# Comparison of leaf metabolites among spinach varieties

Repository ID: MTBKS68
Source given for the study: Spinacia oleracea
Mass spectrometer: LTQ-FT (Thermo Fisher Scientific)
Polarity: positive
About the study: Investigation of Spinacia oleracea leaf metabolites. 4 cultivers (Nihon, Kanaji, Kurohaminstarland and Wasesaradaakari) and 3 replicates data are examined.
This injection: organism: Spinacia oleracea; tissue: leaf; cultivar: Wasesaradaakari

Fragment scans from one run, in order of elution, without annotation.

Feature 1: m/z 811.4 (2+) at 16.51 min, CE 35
strong (>30%): 680.2 736.7
medium (5-30%): 666.3 681.0 722.8 737.4 788.6 793.6 1065.4 1066.5 1164.5 1165.5 1166.6 1222.5

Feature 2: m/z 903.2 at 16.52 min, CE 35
strong (>30%): 389.1
medium (5-30%): 551.1

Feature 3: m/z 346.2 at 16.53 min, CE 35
strong (>30%): 330.9 332.1
medium (5-30%): 297.9 307.3 313.2 319.4 324.9 329.1
weak (<5%): 118.1 122.2 314.1 321.6 328.0 336.9

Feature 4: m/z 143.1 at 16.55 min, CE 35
strong (>30%): 125.2
medium (5-30%): 102.1
weak (<5%): 97.3 115.3 122.0 122.7

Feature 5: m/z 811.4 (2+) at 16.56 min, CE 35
strong (>30%): 680.3 736.7 737.6
medium (5-30%): 666.4 680.9 722.7 727.6 788.5 793.7 1065.4 1066.4 1164.5 1165.5 1222.5

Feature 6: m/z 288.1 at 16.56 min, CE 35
strong (>30%): 95.2 112.3 138.2 177.1 270.2
medium (5-30%): 279.2
weak (<5%): 221.3

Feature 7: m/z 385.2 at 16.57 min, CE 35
strong (>30%): 223.3 349.1 367.2
medium (5-30%): 145.2 183.2 205.2 241.2 289.2 307.3 331.0
weak (<5%): 137.1 165.3 325.2 376.0

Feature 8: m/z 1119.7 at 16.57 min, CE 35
strong (>30%): 658.3 723.6 820.0 961.5 1087.7
medium (5-30%): 582.3 896.4

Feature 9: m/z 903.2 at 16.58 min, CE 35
strong (>30%): 389.1
medium (5-30%): 551.2

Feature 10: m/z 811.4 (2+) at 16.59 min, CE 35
strong (>30%): 680.5 737.0
medium (5-30%): 666.2 679.9 723.0 728.1 736.3 788.7 794.1 1066.5 1164.5 1165.5 1222.5
weak (<5%): 1166.6

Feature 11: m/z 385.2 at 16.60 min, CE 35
strong (>30%): 223.2 349.1
medium (5-30%): 145.1 183.2 205.2 289.3 331.2 367.2
weak (<5%): 137.2 165.2 187.1 247.1 265.1 307.2

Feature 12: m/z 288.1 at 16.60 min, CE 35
strong (>30%): 95.2 112.2 138.2 177.1 270.2
medium (5-30%): 221.1 279.1

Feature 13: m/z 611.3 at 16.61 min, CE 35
strong (>30%): 397.2 398.3 399.3 449.2 450.2 579.3
medium (5-30%): 196.2 366.3 369.2 370.2 437.3 438.2 448.1 578.5

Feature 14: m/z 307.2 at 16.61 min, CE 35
strong (>30%): 215.2 243.2
medium (5-30%): 262.1 289.1
weak (<5%): 244.2 280.1

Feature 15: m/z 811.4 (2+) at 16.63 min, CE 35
strong (>30%): 680.2 737.0
medium (5-30%): 666.5 680.9 722.8 736.4 788.3 789.0 793.5 1065.4 1164.5 1165.5 1222.6
weak (<5%): 995.4

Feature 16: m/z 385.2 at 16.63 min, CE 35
strong (>30%): 223.2
medium (5-30%): 145.3 183.3 205.2 289.2 306.9 331.0 348.7 349.3 367.2
weak (<5%): 137.2 241.1 247.0 265.3

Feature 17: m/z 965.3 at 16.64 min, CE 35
strong (>30%): 618.1 656.1
medium (5-30%): 505.2

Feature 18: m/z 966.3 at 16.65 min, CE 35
strong (>30%): 913.3 930.8 943.0 944.6 946.3 947.1 949.9
medium (5-30%): 285.2 484.2 521.2 610.9 836.5 936.7 941.9

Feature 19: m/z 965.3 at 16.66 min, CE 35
strong (>30%): 850.2 908.0 949.6
medium (5-30%): 933.2

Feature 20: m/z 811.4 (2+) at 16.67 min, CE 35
strong (>30%): 680.2 736.8
medium (5-30%): 666.6 680.9 722.8 728.4 737.4 788.5 793.6 1066.5 1164.4 1165.5 1166.6 1222.6

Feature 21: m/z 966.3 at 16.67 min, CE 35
strong (>30%): 949.3 953.3
medium (5-30%): 917.8 922.1 940.5 941.5 945.1 946.5 951.5
weak (<5%): 783.2 880.5 908.8 933.8 954.0

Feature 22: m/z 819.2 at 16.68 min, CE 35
strong (>30%): 333.1 495.0 657.0 679.9 736.5 778.6 786.4 787.0
medium (5-30%): 318.1 665.9 744.1 777.7 801.5 809.7

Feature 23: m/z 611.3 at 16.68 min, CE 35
strong (>30%): 397.2 398.2 399.3 449.2 450.3 579.3
medium (5-30%): 195.2 366.2 367.2 369.3 370.3 437.2 438.1 448.2

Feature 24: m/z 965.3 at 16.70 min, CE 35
strong (>30%): 953.0
medium (5-30%): 617.2 867.3

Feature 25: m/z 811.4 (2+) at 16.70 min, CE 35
strong (>30%): 680.2 736.8
medium (5-30%): 666.2 681.0 722.9 728.0 737.5 788.3 789.0 793.7 1066.5 1164.6 1165.5 1222.5

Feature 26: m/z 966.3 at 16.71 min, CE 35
strong (>30%): 953.4
medium (5-30%): 493.6 852.8 884.6 889.5 918.8 923.3 925.4 930.5 936.7 945.1 954.4
weak (<5%): 444.1 653.3

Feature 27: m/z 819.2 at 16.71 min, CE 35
strong (>30%): 333.2 679.8 680.6 736.5 777.7 778.6 786.6
medium (5-30%): 494.9 656.9 737.4 787.5 801.6 808.3 809.6

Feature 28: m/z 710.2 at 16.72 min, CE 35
strong (>30%): 353.1
medium (5-30%): 260.1 358.0 548.1 590.1 692.1
weak (<5%): 238.1 271.2 335.1 514.9 526.5 534.1 584.7 696.5

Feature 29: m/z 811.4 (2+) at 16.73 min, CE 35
strong (>30%): 680.5 736.7
medium (5-30%): 666.2 679.8 723.0 737.4 788.7 793.2 793.9 1065.7 1066.5 1164.5 1165.5 1222.5

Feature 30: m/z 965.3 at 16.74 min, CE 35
strong (>30%): 829.9 949.6
medium (5-30%): 494.1 559.4 592.0 772.6 920.5

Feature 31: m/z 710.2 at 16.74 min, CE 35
strong (>30%): 353.1
medium (5-30%): 260.1 358.2 590.2
weak (<5%): 238.2 261.2 273.2 335.2 515.0 569.0 589.5 672.4 686.6 692.2

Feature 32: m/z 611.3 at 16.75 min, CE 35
strong (>30%): 397.2 398.2 399.3 449.2 450.2 579.3
medium (5-30%): 195.1 196.1 367.2 368.3 437.1 438.1 448.2 593.0

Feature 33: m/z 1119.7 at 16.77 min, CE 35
strong (>30%): 855.1
medium (5-30%): 735.3 745.6 875.6 948.9 1075.8 1101.2

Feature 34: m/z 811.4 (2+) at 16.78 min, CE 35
strong (>30%): 680.3 736.8
medium (5-30%): 666.2 722.9 728.0 737.5 788.3 788.9 794.1 1066.3 1164.5 1165.5 1166.5 1222.5

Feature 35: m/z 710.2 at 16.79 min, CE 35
strong (>30%): 353.1
medium (5-30%): 260.1 358.0 590.1
weak (<5%): 261.2 299.1 335.0 534.0 656.1 692.0 695.3

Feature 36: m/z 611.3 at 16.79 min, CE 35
strong (>30%): 397.2 398.2 399.3 449.2 450.2 579.3
medium (5-30%): 195.1 366.1 367.1 369.1 437.1 438.2 448.2 578.3

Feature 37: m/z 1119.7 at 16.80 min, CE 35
strong (>30%): 667.1 794.2 958.2 1059.5
medium (5-30%): 957.4

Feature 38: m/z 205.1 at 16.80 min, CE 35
strong (>30%): 188.2

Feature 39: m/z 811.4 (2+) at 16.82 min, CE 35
strong (>30%): 680.2 736.9
medium (5-30%): 666.2 680.9 722.8 723.5 737.9 788.3 793.7 1066.4 1164.6 1165.5 1166.4 1222.6

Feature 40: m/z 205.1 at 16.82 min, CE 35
strong (>30%): 188.1

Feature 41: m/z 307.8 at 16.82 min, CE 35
strong (>30%): 292.1 298.6
medium (5-30%): 244.1 280.0 282.7 292.9
weak (<5%): 162.0 174.0 179.1 202.1 245.3 265.9 284.2 288.4

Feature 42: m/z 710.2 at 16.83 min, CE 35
strong (>30%): 353.1
medium (5-30%): 260.2 358.1 590.2 692.2
weak (<5%): 291.1 335.1 534.1 664.0 695.2 696.4

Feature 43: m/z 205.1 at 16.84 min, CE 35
strong (>30%): 188.1

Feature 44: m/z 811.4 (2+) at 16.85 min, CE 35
strong (>30%): 680.2 736.8
medium (5-30%): 666.2 681.0 723.0 728.3 737.4 788.5 793.7 1066.4 1164.6 1165.5 1166.6 1222.5

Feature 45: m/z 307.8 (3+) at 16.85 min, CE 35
strong (>30%): 411.8
medium (5-30%): 298.6 425.8
weak (<5%): 292.0 347.3 397.6

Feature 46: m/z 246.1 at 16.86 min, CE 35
strong (>30%): 204.0 228.1
medium (5-30%): 143.4 171.1 180.0 190.1 199.9 209.1 210.1 211.1 218.1 229.1 234.4 237.1

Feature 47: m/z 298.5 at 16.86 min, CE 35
strong (>30%): 273.3 282.7 289.3
medium (5-30%): 153.2 235.7 268.3 276.7 283.4 284.2 293.0
weak (<5%): 184.2 253.1 290.2

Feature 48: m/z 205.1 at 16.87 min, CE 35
strong (>30%): 188.1

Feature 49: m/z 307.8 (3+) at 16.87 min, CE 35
strong (>30%): 411.9
medium (5-30%): 298.6 425.6
weak (<5%): 347.2 397.6 426.3

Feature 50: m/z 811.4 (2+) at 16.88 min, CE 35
strong (>30%): 680.2 736.8 737.5
medium (5-30%): 666.3 681.0 722.8 788.3 789.1 793.6 1066.4 1164.4 1165.5 1166.6 1222.5

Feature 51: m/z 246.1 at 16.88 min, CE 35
strong (>30%): 187.3 204.1 218.0 228.1
medium (5-30%): 170.3 171.1 197.2 200.1 205.0 210.3 217.0 225.3 229.0 240.4

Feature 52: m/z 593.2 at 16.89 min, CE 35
strong (>30%): 188.2 205.2
medium (5-30%): 381.3
weak (<5%): 331.4 548.3 581.4 583.8

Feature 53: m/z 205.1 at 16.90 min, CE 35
strong (>30%): 188.1

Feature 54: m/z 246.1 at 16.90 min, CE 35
strong (>30%): 200.2 204.1 228.2
medium (5-30%): 175.4 177.2 187.1 193.3 205.1 209.3 217.3 218.3 219.2 229.1 237.6

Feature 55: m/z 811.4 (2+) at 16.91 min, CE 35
strong (>30%): 680.2 736.7 737.5
medium (5-30%): 666.2 680.9 723.0 788.6 793.6 1065.4 1066.4 1164.5 1165.5 1166.5 1222.5

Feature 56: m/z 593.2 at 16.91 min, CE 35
strong (>30%): 188.1 205.1
medium (5-30%): 548.9
weak (<5%): 381.1 552.0 566.4

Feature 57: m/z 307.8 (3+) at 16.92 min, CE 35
strong (>30%): 411.7 412.3
medium (5-30%): 298.6 397.7 425.8
weak (<5%): 280.1 347.2

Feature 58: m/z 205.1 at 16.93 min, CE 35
strong (>30%): 188.1

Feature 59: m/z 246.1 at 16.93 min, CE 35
strong (>30%): 204.1 218.3 228.1
medium (5-30%): 126.1 171.0 176.2 176.9 200.0 202.3 205.0 210.4 229.2 237.7 240.4

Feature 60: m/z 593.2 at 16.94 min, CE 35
strong (>30%): 188.2 205.1
weak (<5%): 380.7 480.3 548.6

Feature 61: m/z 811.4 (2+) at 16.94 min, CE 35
strong (>30%): 680.2 736.7 737.4
medium (5-30%): 666.5 681.0 722.8 788.3 789.1 793.6 1066.6 1164.5 1165.5 1166.6 1222.5

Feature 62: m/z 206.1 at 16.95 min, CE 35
strong (>30%): 189.2
medium (5-30%): 188.3

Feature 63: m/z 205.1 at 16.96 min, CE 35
strong (>30%): 188.1

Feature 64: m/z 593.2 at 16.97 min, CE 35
strong (>30%): 188.2 205.2
medium (5-30%): 548.8
weak (<5%): 381.4

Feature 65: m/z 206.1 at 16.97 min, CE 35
strong (>30%): 189.1
medium (5-30%): 188.3

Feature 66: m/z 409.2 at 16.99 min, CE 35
strong (>30%): 188.3 205.2
medium (5-30%): 146.2 391.2
weak (<5%): 338.6 400.2 400.9

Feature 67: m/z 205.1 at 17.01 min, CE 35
strong (>30%): 188.1

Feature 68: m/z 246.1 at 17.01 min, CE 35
strong (>30%): 204.1 205.1 228.0
medium (5-30%): 170.0 171.0 187.2 190.0 200.2 211.3 214.9 216.9 218.1 229.1 237.7

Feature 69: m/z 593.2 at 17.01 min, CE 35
strong (>30%): 188.2 205.1
weak (<5%): 381.4 480.3

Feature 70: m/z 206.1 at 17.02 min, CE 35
strong (>30%): 189.1
medium (5-30%): 188.3

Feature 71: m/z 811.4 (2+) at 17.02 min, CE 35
strong (>30%): 680.2 736.9
medium (5-30%): 666.2 681.0 723.0 788.5 1066.4 1164.5 1165.4 1166.5
weak (<5%): 728.1 793.2 793.9 1222.6

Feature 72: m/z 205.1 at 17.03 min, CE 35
strong (>30%): 188.1

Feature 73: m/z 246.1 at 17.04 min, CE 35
strong (>30%): 204.1 218.2 228.2
medium (5-30%): 100.3 148.2 169.0 171.1 179.2 183.2 200.2 204.9 214.2 216.3 229.2

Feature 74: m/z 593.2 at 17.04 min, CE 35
strong (>30%): 188.2 205.2
medium (5-30%): 381.2 548.7
weak (<5%): 395.2 431.3 498.6 541.4 556.4 566.7 571.2

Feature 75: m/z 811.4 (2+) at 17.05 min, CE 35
strong (>30%): 680.4 737.2
medium (5-30%): 666.2 722.8 723.6 728.2 736.4 788.3 789.0 794.0 1066.4 1164.4 1165.4 1222.6

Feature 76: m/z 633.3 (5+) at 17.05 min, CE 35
strong (>30%): 597.5 717.8 746.5
medium (5-30%): 594.1 596.4 610.8 619.4 621.0 713.5 720.6 730.6 742.2 745.6 763.0

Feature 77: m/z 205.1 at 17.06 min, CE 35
strong (>30%): 188.1

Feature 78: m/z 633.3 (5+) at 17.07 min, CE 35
strong (>30%): 597.4 621.1 717.9 746.5
medium (5-30%): 593.9 599.7 603.8 610.9 622.9 713.2 726.1 742.0 745.4 748.8

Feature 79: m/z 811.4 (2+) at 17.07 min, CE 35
strong (>30%): 680.2 736.7 737.4
medium (5-30%): 666.3 681.0 723.1 788.4 793.5 1066.4 1164.6 1165.5 1166.5 1222.6
weak (<5%): 727.7

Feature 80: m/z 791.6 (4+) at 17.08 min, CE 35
strong (>30%): 614.6 730.7 746.4 754.1 758.2 758.9 763.3 776.0 778.6 956.5 957.2 960.4 973.6 993.1

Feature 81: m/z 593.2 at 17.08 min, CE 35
strong (>30%): 188.2 205.2 548.5
medium (5-30%): 325.0 381.3 409.2 498.1 507.1
weak (<5%): 306.9 369.1 447.1 490.3 510.7 574.7

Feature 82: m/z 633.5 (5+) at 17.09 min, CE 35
strong (>30%): 597.4 717.9 746.5
medium (5-30%): 596.3 606.9 610.9 619.0 621.2 623.1 713.5 720.7 741.9 745.3 763.0

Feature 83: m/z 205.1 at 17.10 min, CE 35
strong (>30%): 188.1

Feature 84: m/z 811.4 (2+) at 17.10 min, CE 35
strong (>30%): 680.4 736.8
medium (5-30%): 666.1 722.7 723.5 728.0 737.4 788.5 793.9 1066.4 1164.5 1165.5 1166.5 1222.5

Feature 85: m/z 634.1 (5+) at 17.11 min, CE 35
strong (>30%): 597.7 610.8 718.1 746.7
medium (5-30%): 593.9 596.9 607.1 621.1 623.2 713.6 726.5 742.3 745.6 763.2

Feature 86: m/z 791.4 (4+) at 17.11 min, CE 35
strong (>30%): 718.0 730.8 746.4 754.0 758.5 762.9 776.5 778.4 956.5 960.4 968.1 973.8 993.8
medium (5-30%): 742.0

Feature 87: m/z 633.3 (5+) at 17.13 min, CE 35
strong (>30%): 597.6 621.2 717.8 746.5
medium (5-30%): 594.0 596.9 603.3 607.2 610.8 623.2 713.4 720.6 742.0 745.7

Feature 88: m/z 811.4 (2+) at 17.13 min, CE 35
strong (>30%): 680.3 736.9
medium (5-30%): 666.3 722.8 728.2 788.4 793.6 1066.5 1164.6 1165.5 1222.5
weak (<5%): 681.3 737.9 1166.6

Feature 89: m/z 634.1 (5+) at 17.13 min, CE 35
strong (>30%): 597.7 718.1 746.7
medium (5-30%): 594.0 597.0 610.8 614.8 615.9 620.8 621.4 713.5 742.2 745.1 746.1

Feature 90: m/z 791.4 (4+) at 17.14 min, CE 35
strong (>30%): 730.6 742.1 746.5 754.0 758.5 773.8 776.2 778.6 956.9 973.7
medium (5-30%): 745.4 763.2 780.4 974.4

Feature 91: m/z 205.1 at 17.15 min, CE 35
strong (>30%): 188.2
